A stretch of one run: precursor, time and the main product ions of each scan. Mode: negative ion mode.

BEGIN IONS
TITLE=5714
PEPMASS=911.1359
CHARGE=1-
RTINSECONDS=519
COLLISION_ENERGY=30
78.918 100
83.934 14
214.838 62
281.148 13
535.178 17
END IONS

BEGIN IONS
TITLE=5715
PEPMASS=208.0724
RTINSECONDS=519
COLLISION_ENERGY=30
134.883 9
149.008 11
166.061 100
208.071 10
END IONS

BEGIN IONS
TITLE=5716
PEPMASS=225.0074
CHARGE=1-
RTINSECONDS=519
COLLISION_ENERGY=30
92.883 8
177.103 10
208.975 19
225.008 100
END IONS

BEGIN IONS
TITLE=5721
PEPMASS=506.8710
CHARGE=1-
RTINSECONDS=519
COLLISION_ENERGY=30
53.023 24
213.935 100
213.947 59
250.125 35
313.128 29
END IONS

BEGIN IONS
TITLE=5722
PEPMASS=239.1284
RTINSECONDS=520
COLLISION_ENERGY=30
91.021 6
223.028 100
END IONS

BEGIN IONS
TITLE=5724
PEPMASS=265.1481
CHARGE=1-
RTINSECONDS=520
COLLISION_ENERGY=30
96.959 15
103.972 7
155.089 6
210.755 28
241.826 6
265.148 100
END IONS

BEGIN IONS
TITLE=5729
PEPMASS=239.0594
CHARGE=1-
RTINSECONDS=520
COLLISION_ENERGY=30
91.021 5
210.191 3
223.028 100
END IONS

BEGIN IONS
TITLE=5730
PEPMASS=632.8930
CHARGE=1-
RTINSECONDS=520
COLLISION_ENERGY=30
100.917 29
121.033 31
130.841 35
158.975 38
161.999 31
214.200 72
214.213 100
315.751 33
END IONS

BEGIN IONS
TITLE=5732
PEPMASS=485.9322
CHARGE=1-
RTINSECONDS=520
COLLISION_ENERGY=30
61.987 100
80.064 32
94.858 35
111.092 31
131.010 37
154.019 34
338.243 32
378.794 38
443.036 35
END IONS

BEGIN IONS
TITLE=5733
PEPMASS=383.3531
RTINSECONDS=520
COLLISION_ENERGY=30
59.013 23
99.925 39
115.849 19
116.928 100
151.005 20
172.910 24
337.746 23
383.353 83
END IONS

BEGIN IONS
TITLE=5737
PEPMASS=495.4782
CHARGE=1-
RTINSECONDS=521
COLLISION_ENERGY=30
50.955 23
57.007 30
59.013 68
85.039 24
117.972 23
162.062 29
164.852 25
336.261 24
451.452 33
468.393 30
495.478 100
END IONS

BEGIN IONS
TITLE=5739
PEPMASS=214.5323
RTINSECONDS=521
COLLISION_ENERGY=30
59.589 38
65.361 39
76.198 34
91.912 40
116.271 44
130.405 39
151.776 42
154.947 100
166.569 50
168.999 39
END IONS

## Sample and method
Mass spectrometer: Thermo Q Exactive HF-X Orbitrap
Sample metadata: run type: pooled QC; method: reversed phase C30, polarity switching; sec fraction: QC Pool; material: Blood (plasma); chromatography: Reversed phase; Thermo Accucore C30 (150 x 2.1 mm, 2.6 µm); sample source: Plasma VLDL Fraction
Title: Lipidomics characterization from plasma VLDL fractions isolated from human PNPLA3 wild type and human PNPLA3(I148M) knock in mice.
